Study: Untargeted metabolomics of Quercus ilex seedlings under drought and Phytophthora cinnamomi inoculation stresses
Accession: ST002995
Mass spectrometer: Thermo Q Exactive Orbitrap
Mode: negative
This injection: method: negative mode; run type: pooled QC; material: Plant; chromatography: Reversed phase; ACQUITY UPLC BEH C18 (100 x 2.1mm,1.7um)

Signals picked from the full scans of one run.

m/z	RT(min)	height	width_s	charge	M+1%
321.0129	0.50	5.2e6	1	-	-
335.0384	0.50	4.9e6	1	-	-
226.0569	0.50	4.4e6	1	-	-
396.0828	0.50	4.2e6	1	-	-
410.0985	0.50	4.1e6	1	-	-
471.1348	0.50	4.0e6	1	-	-
259.0128	0.50	3.9e6	2	-	-
325.1137	0.50	3.4e6	2	-	-
403.1089	0.50	3.1e6	1	-	-
441.1050	0.50	2.7e6	1	-	-
563.1823	0.50	2.6e6	2	-	-
475.1300	0.50	2.5e6	1	-	-
97.9594	0.50	2.3e6	2	-	-
251.0407	0.50	2.3e6	2	-	-
375.1141	0.50	2.2e6	1	-	-
373.0986	0.50	2.0e6	2	-	-
155.0020	0.50	1.8e6	1	-	-
73.0293	0.50	1.7e6	5	-	-
303.9208	0.50	1.7e6	2	-	-
281.0510	0.50	1.6e6	2	-	-
196.8948	0.50	1.6e6	2	-	-
305.9180	0.50	1.5e6	2	-	-
79.9572	0.50	1.5e6	2	-	-
255.0722	0.50	1.2e6	4	-	-
261.0284	0.50	1.2e6	2	-	-
150.9705	0.50	1.1e6	2	-	-
521.1720	0.50	1.0e6	3	-	-
177.0403	0.50	9.1e6	6	1	10
151.0611	0.50	6.5e6	2	-	-
365.0500	0.50	6.2e6	1	-	-
94.9807	0.50	5.6e6	1	-	-
138.9705	0.50	5.4e6	1	-	-
409.0783	0.50	5.0e6	1	-	-
196.9761	0.50	4.3e6	2	-	-
99.0086	0.50	4.2e6	9	-	-
197.0663	0.50	3.3e6	2	-	-
347.0760	0.50	3.2e6	2	-	-
297.0824	0.50	3.0e6	2	-	-
399.1138	0.50	2.9e6	2	-	-
447.1355	0.50	2.9e6	1	-	-
579.1775	0.50	2.9e6	1	-	-
170.9968	0.50	2.6e6	1	-	-
477.1460	0.50	2.0e6	1	-	-
167.0558	0.50	1.8e6	2	-	-
393.0823	0.50	1.7e6	2	-	-
203.0309	0.50	1.6e6	2	-	-
95.0138	0.50	1.4e6	2	-	-
549.1668	0.50	1.3e6	2	-	-
393.0718	0.50	1.2e6	4	-	-
407.0989	0.50	1.0e6	2	-	-
355.1243	0.51	6.6e6	3	-	-
503.1616	0.51	6.2e6	2	-	-
227.0323	0.51	5.5e6	3	-	-
287.0441	0.51	5.1e6	1	-	-
149.0090	0.51	5.0e6	2	-	-
505.1774	0.51	3.5e6	2	-	-
189.0404	0.51	2.0e6	4	-	-
535.1511	0.51	2.0e6	1	-	-
192.3161	0.51	1.9e6	2	-	-
190.6899	0.51	1.8e6	3	-	-
229.0296	0.51	1.5e6	2	-	-
407.0631	0.51	1.2e6	2	-	-
110.9756	0.51	7.8e6	2	-	-
397.0982	0.51	7.7e6	2	1	13
207.0145	0.51	7.0e6	2	-	-
84.9511	0.51	6.9e6	2	-	-
305.0683	0.51	6.6e6	2	-	-
369.1035	0.51	5.8e6	2	-	-
454.1199	0.51	5.0e6	2	-	-
415.1092	0.51	2.3e6	2	-	-
408.1189	0.51	2.2e6	2	-	-
151.0068	0.51	2.2e6	2	-	-
303.0386	0.51	2.0e6	1	-	-
304.0716	0.51	1.9e6	2	-	-
190.0356	0.51	1.8e6	2	-	-
166.0178	0.51	1.5e6	2	-	-
192.3445	0.51	1.4e6	2	-	-
695.2247	0.51	1.3e6	2	-	-
189.7795	0.51	1.1e6	3	-	-
263.0407	0.51	1.1e6	2	-	-
210.0080	0.51	9.9e5	1	-	-
93.0343	0.51	8.5e5	3	-	-
163.0247	0.52	8.0e6	2	-	-
337.0772	0.52	6.7e6	2	-	-
193.0712	0.52	4.3e6	3	-	-
489.1824	0.52	3.6e6	2	1	28
339.0925	0.52	3.0e6	3	-	-
291.0196	0.52	2.8e6	4	-	-
174.0405	0.52	2.7e6	2	-	-
405.0841	0.52	2.6e6	2	-	-
189.8136	0.52	2.5e6	2	-	-
192.3103	0.52	2.4e6	2	-	-
353.0723	0.52	2.0e6	2	-	-
189.8074	0.52	1.8e6	3	-	-
343.0666	0.52	1.7e6	3	-	-
336.0935	0.52	1.7e6	2	-	-
189.8179	0.52	1.2e6	2	-	-
192.3061	0.52	1.2e6	3	-	-
194.9963	0.52	1.1e6	2	-	-
192.3224	0.52	1.1e6	2	-	-
249.0612	0.52	9.9e5	4	-	-
379.5795	0.52	9.0e5	1	-	-
386.7085	0.52	8.0e5	2	-	-
409.1153	0.52	7.8e6	3	1	16
165.0766	0.52	7.7e6	3	-	-
341.1084	0.52	7.1e6	4	-	-
181.0717	0.52	4.5e6	7	-	-
133.0086	0.52	4.2e6	2	-	-
513.1452	0.52	3.9e6	3	1	27
75.0086	0.52	3.8e6	7	-	-
348.0979	0.52	3.7e6	3	-	-
189.0038	0.52	3.5e6	2	-	-
211.0820	0.52	3.0e6	3	-	-
232.0458	0.52	2.9e6	2	-	-
175.0245	0.52	2.7e6	3	-	-
605.1936	0.52	2.5e6	2	1	38
473.1511	0.52	1.9e6	3	-	-
191.4238	0.52	1.5e6	3	-	-
141.0192	0.52	1.5e6	14	-	-
523.1299	0.52	1.5e6	3	-	-
133.0065	0.52	1.4e6	3	-	-
144.0300	0.52	1.2e6	3	-	-
154.9986	0.52	1.2e6	4	-	-
145.0141	0.52	1.1e6	3	-	-
239.0227	0.52	1.1e6	3	-	-
259.0570	0.52	1.1e6	3	-	-
535.1305	0.52	9.7e5	3	-	-
355.0306	0.53	5.3e6	2	1	17
783.0678	0.53	3.6e6	2	1	22
159.0297	0.53	3.5e6	14	-	-
170.9933	0.53	3.0e6	4	-	-
127.0035	0.53	2.3e6	10	-	-
161.0090	0.53	2.3e6	4	-	-
303.0025	0.53	2.0e6	4	-	-
188.0561	0.53	1.8e6	3	-	-
72.9929	0.53	1.7e6	7	-	-
133.0209	0.53	1.7e6	6	-	-
134.0471	0.53	1.7e6	7	-	-
311.0980	0.53	1.5e6	2	-	-
219.0145	0.53	1.4e6	10	-	-
233.0301	0.53	1.1e6	2	-	-
467.1183	0.53	9.0e5	2	-	-
487.1302	0.53	8.2e5	5	-	-
647.2032	0.53	3.7e6	3	-	-
117.0192	0.53	3.2e6	4	-	-
686.0646	0.53	3.1e6	2	2	72
645.1875	0.53	1.6e6	2	-	-
579.0288	0.53	1.3e6	8	-	-
265.0562	0.53	1.1e6	5	-	-
509.1269	0.53	8.9e5	2	-	-
100.9335	0.54	4.3e6	9	-	-
448.0313	0.54	2.8e6	4	1	34
144.9234	0.54	1.7e6	3	-	-
139.0035	0.54	1.5e6	10	-	-
497.1300	0.54	1.4e6	3	-	-
320.0667	0.54	1.2e6	4	-	-
247.0267	0.54	1.2e6	3	-	-
204.0507	0.54	9.5e5	3	-	-
532.0489	0.54	8.9e5	3	-	-
406.1041	0.54	8.0e5	3	-	-
134.8945	0.54	5.2e6	2	-	-
307.0478	0.54	2.5e6	2	-	-
443.1401	0.54	2.4e6	2	-	-
602.0619	0.54	2.1e6	3	2	50
209.0768	0.54	1.8e6	4	-	-
136.8915	0.54	1.8e6	2	-	-
435.1250	0.54	7.9e5	2	-	-
222.9777	0.54	7.7e5	4	-	-
87.0086	0.55	7.3e6	5	-	-
390.0729	0.55	5.2e6	4	-	-
335.0679	0.55	1.9e6	3	-	-
327.0356	0.55	1.5e6	3	-	-
150.0487	0.55	1.5e6	6	-	-
228.9807	0.55	1.4e6	4	-	-
429.0331	0.55	1.3e6	3	-	-
303.0120	0.55	1.3e6	4	-	-
648.2066	0.55	1.1e6	3	-	-
98.9489	0.55	9.4e5	3	-	-
405.1009	0.55	4.4e6	3	-	-
311.0052	0.55	4.4e6	2	-	-
194.9273	0.55	2.2e6	3	-	-
403.0331	0.55	1.8e6	3	-	-
436.0305	0.55	1.8e6	4	-	-
224.9261	0.55	1.7e6	3	-	-
216.0509	0.55	1.6e6	2	-	-
238.9935	0.55	1.3e6	3	-	-
441.0336	0.55	1.0e6	3	-	-
395.0857	0.55	9.9e5	4	-	-
78.9589	0.56	5.6e6	4	-	-
419.0486	0.56	2.6e6	4	-	-
405.0647	0.56	8.9e5	3	-	-
304.9820	0.56	8.3e5	4	-	-
91.0036	0.56	5.4e6	2	-	-
347.0591	0.56	4.3e6	3	1	15
196.8946	0.56	3.8e6	3	-	-
194.9367	0.56	3.3e6	3	-	-
389.9893	0.56	3.1e6	3	-	-
216.9091	0.56	2.1e6	2	-	-
112.9812	0.56	1.9e6	1	-	-
435.9942	0.56	1.5e6	3	-	-
